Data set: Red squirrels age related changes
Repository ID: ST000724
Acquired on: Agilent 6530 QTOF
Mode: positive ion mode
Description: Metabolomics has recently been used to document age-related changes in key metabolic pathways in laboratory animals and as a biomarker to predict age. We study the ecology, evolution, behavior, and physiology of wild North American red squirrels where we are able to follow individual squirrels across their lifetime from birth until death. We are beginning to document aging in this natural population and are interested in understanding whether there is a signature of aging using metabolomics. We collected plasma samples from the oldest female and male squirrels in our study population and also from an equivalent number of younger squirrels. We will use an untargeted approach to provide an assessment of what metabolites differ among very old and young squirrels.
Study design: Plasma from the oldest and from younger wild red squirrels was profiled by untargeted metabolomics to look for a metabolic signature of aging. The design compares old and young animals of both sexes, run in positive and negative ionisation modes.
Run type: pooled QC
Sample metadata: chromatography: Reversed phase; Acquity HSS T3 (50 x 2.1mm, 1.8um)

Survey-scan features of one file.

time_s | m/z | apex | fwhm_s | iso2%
1378 | 880.565 | 4.9e3 | 4 | -
1378 | 806.554 | 4.6e3 | 4 | -
1378 | 558.402 | 4.3e3 | 2 | -
1378 | 894.558 | 3.8e3 | 6 | 95
1378 | 808.573 | 3.7e3 | 3 | -
1378 | 714.472 | 3.4e3 | 5 | -
1378 | 862.565 | 2.7e3 | 5 | -
1378 | 598.469 | 2.6e3 | 3 | -
1378 | 716.465 | 2.5e3 | 5 | -
1378 | 796.514 | 2.5e3 | 3 | -
1378 | 683.441 | 2.5e3 | 6 | -
1378 | 791.559 | 2.4e3 | 4 | -
1378 | 701.524 | 2.3e3 | 5 | -
1378 | 433.199 | 2.3e3 | 5 | -
1379 | 632.348 | 5.1e3 | 3 | -
1379 | 643.416 | 4.1e3 | 4 | -
1379 | 511.358 | 3.5e3 | 7 | -
1379 | 884.565 | 3.3e3 | 8 | -
1379 | 181.623 | 3.1e3 | 4 | -
1379 | 873.601 | 2.9e3 | 4 | -
1379 | 890.570 | 2.5e3 | 5 | -
1379 | 597.424 | 2.4e3 | 15 | -
1379 | 436.805 | 9.7e3 | 3 | -
1379 | 882.580 | 4.2e3 | 4 | -
1379 | 571.874 | 2.7e3 | 2 | -
1380 | 726.466 | 3.4e3 | 4 | -
1380 | 295.678 | 1.1e4 | 4 | -
1380 | 349.275 | 5.6e3 | 6 | -
1380 | 389.201 | 3.7e3 | 4 | -
1380 | 587.383 | 3.6e3 | 3 | -
1380 | 566.412 | 3.2e3 | 4 | -
1380 | 371.225 | 3.0e3 | 3 | -
1380 | 704.483 | 2.3e3 | 3 | -
1380 | 591.451 | 2.3e3 | 3 | -
1381 | 243.210 | 7.7e3 | 3 | -
1381 | 349.272 | 5.2e3 | 5 | -
1381 | 860.588 | 3.0e3 | 2 | -
1381 | 181.122 | 2.9e3 | 3 | -
1381 | 379.285 | 2.7e3 | 7 | -
1381 | 565.405 | 2.5e3 | 7 | -
1382 | 281.662 | 2.6e3 | 9 | -
1382 | 600.409 | 3.6e3 | 3 | -
1382 | 619.469 | 2.8e3 | 5 | -
1383 | 309.211 | 6.8e3 | 4 | -
1383 | 469.355 | 4.2e3 | 3 | -
1383 | 461.328 | 3.9e3 | 4 | -
1383 | 579.424 | 3.3e3 | 3 | -
1383 | 613.437 | 3.1e3 | 5 | -
1383 | 672.436 | 3.0e3 | 4 | -
1383 | 185.110 | 2.6e3 | 8 | -
1383 | 351.286 | 8.7e3 | 3 | -
1383 | 423.310 | 5.9e3 | 3 | -
1383 | 628.412 | 5.8e3 | 2 | -
1383 | 650.422 | 4.3e3 | 3 | -
1383 | 625.437 | 3.2e3 | 5 | -
1383 | 808.526 | 2.8e3 | 5 | -
1383 | 625.929 | 2.7e3 | 3 | -
1384 | 335.255 | 9.4e3 | 3 | -
1384 | 606.397 | 6.7e3 | 3 | -
1384 | 366.207 | 6.2e3 | 4 | -
1384 | 423.306 | 5.6e3 | 5 | -
1384 | 790.558 | 5.3e3 | 9 | 24
1384 | 584.884 | 5.0e3 | 3 | -
1384 | 581.903 | 4.2e3 | 3 | -
1384 | 603.915 | 3.0e3 | 4 | -
1384 | 367.198 | 9.2e3 | 3 | -
1384 | 562.370 | 8.0e3 | 3 | -
1384 | 353.244 | 7.7e3 | 3 | -
1384 | 358.309 | 6.7e3 | 3 | -
1384 | 390.222 | 5.1e3 | 3 | -
1384 | 174.116 | 4.3e3 | 3 | -
1384 | 537.876 | 3.9e3 | 3 | -
1384 | 559.889 | 3.6e3 | 3 | -
1384 | 363.202 | 3.5e3 | 2 | -
1384 | 336.324 | 3.2e3 | 3 | -
1384 | 404.204 | 2.6e3 | 3 | -
1384 | 369.204 | 2.3e3 | 5 | -
1384 | 497.352 | 2.3e3 | 3 | -
1385 | 810.529 | 1.1e4 | 4 | -
1385 | 518.341 | 9.3e3 | 3 | -
1385 | 540.356 | 7.9e3 | 3 | -
1385 | 269.247 | 7.3e3 | 4 | -
1385 | 496.834 | 3.7e3 | 4 | -
1385 | 515.862 | 3.5e3 | 3 | -
1385 | 394.227 | 3.5e3 | 2 | -
1385 | 174.618 | 3.3e3 | 3 | -
1385 | 523.370 | 3.2e3 | 13 | -
1385 | 860.575 | 2.5e3 | 7 | -
1385 | 154.102 | 2.3e3 | 3 | -
1385 | 923.714 | 2.3e3 | 8 | -
1385 | 337.273 | 7.9e3 | 2 | -
1385 | 493.851 | 2.5e3 | 3 | -
1386 | 788.546 | 1.0e4 | 5 | -
1386 | 693.556 | 8.7e3 | 8 | -
1386 | 142.991 | 6.0e3 | 12 | -
1386 | 474.317 | 5.3e3 | 4 | -
1386 | 452.302 | 4.9e3 | 3 | -
1386 | 167.009 | 3.8e3 | 12 | -
1386 | 323.257 | 3.4e3 | 3 | -
1386 | 126.986 | 3.4e3 | 13 | -
1386 | 413.749 | 3.3e3 | 3 | -
1386 | 872.763 | 3.0e3 | 7 | -
1386 | 882.600 | 2.6e3 | 3 | -
1386 | 671.560 | 2.4e3 | 5 | -
1386 | 927.739 | 2.3e3 | 8 | -
1386 | 899.716 | 2.3e3 | 5 | -
1386 | 182.969 | 5.8e3 | 13 | -
1387 | 101.965 | 6.5e3 | 13 | -
1387 | 749.538 | 3.4e3 | 3 | -
1387 | 144.968 | 2.6e3 | 7 | -
1387 | 205.988 | 2.6e3 | 24 | -
1387 | 793.567 | 2.6e3 | 3 | -
1387 | 381.221 | 3.9e3 | 4 | -
1387 | 661.488 | 3.1e3 | 3 | -
1387 | 467.203 | 2.9e3 | 5 | -
1387 | 705.511 | 2.9e3 | 3 | -
1388 | 362.237 | 8.7e3 | 2 | -
1388 | 311.237 | 8.2e3 | 3 | -
1388 | 617.461 | 5.3e3 | 3 | 24
1388 | 116.986 | 4.8e3 | 12 | -
1388 | 501.359 | 2.8e3 | 3 | -
1388 | 139.983 | 2.7e3 | 13 | -
1388 | 586.385 | 2.4e3 | 3 | -
1388 | 604.433 | 2.3e3 | 5 | -
1388 | 803.546 | 7.8e3 | 2 | -
1388 | 436.342 | 6.7e3 | 3 | -
1388 | 74.097 | 5.2e3 | 3 | -
1388 | 425.266 | 4.4e3 | 4 | -
1388 | 573.436 | 4.3e3 | 3 | -
1388 | 529.406 | 3.2e3 | 3 | -
1388 | 588.403 | 3.0e3 | 4 | -
1388 | 493.212 | 2.7e3 | 3 | -
1388 | 149.023 | 2.5e3 | 3 | -
1388 | 464.371 | 2.4e3 | 2 | -
1389 | 566.420 | 1.0e4 | 4 | -
1389 | 485.374 | 3.6e3 | 3 | -
1389 | 416.373 | 1.1e4 | 3 | -
1389 | 259.192 | 8.0e3 | 4 | -
1389 | 409.283 | 3.6e3 | 3 | -
1389 | 396.301 | 3.2e3 | 5 | -
1389 | 57.070 | 3.0e3 | 4 | -
1389 | 147.068 | 2.5e3 | 3 | -
1390 | 814.559 | 1.2e4 | 9 | -
1390 | 364.264 | 1.1e4 | 3 | -
1390 | 402.357 | 4.8e3 | 2 | -
1390 | 377.323 | 4.7e3 | 3 | -
1390 | 129.054 | 4.3e3 | 3 | -
1390 | 71.086 | 4.0e3 | 4 | -
1390 | 455.277 | 3.9e3 | 2 | -
1390 | 498.264 | 3.9e3 | 3 | -
1390 | 798.560 | 3.0e3 | 7 | -
1390 | 388.341 | 2.6e3 | 3 | -
1390 | 269.228 | 8.8e3 | 4 | -
1390 | 235.169 | 8.2e3 | 3 | -
1390 | 497.362 | 7.9e3 | 3 | -
1390 | 181.121 | 7.8e3 | 3 | -
1390 | 249.184 | 6.7e3 | 3 | -
1390 | 137.132 | 3.6e3 | 3 | -
1390 | 357.220 | 2.9e3 | 3 | -
1390 | 221.153 | 2.8e3 | 2 | -
1390 | 195.138 | 2.7e3 | 2 | -
1390 | 151.147 | 2.6e3 | 4 | -
1391 | 513.330 | 4.1e3 | 3 | -
1391 | 592.438 | 2.2e3 | 4 | -
1392 | 580.434 | 1.3e4 | 3 | 11
1392 | 401.341 | 1.1e4 | 4 | -
1392 | 538.418 | 7.5e3 | 4 | -
1392 | 440.373 | 6.7e3 | 2 | -
1392 | 369.351 | 6.2e3 | 6 | -
1392 | 485.362 | 5.5e3 | 4 | -
1392 | 522.358 | 2.5e3 | 5 | -
1392 | 245.226 | 1.1e4 | 4 | -
1392 | 367.334 | 8.5e3 | 3 | -
1392 | 385.346 | 4.3e3 | 3 | -
1392 | 199.168 | 4.2e3 | 3 | -
1392 | 185.151 | 3.7e3 | 3 | -
1392 | 601.514 | 3.4e3 | 5 | -
1392 | 197.152 | 3.0e3 | 3 | -
1392 | 293.246 | 3.0e3 | 3 | -
1392 | 225.184 | 2.8e3 | 3 | -
1392 | 157.122 | 2.6e3 | 2 | -
1392 | 143.105 | 2.4e3 | 4 | -
1392 | 605.543 | 2.3e3 | 4 | -
1393 | 327.286 | 4.0e3 | 3 | -
1393 | 671.520 | 3.3e3 | 3 | -
1393 | 211.168 | 3.1e3 | 3 | -
1393 | 169.108 | 3.0e3 | 4 | -
1393 | 239.198 | 2.4e3 | 3 | -
1394 | 309.245 | 1.1e4 | 4 | -
1394 | 380.229 | 8.6e3 | 5 | -
1394 | 617.475 | 6.5e3 | 4 | 33
1394 | 856.571 | 6.1e3 | 4 | 47
1394 | 810.539 | 5.6e3 | 3 | -
1394 | 602.417 | 3.0e3 | 3 | -
1394 | 680.547 | 2.5e3 | 3 | -
1394 | 882.583 | 2.4e3 | 4 | -
1394 | 840.575 | 1.3e4 | 3 | 39
1394 | 467.206 | 1.2e4 | 4 | -
1394 | 421.253 | 9.4e3 | 4 | -
1394 | 613.444 | 9.1e3 | 3 | -
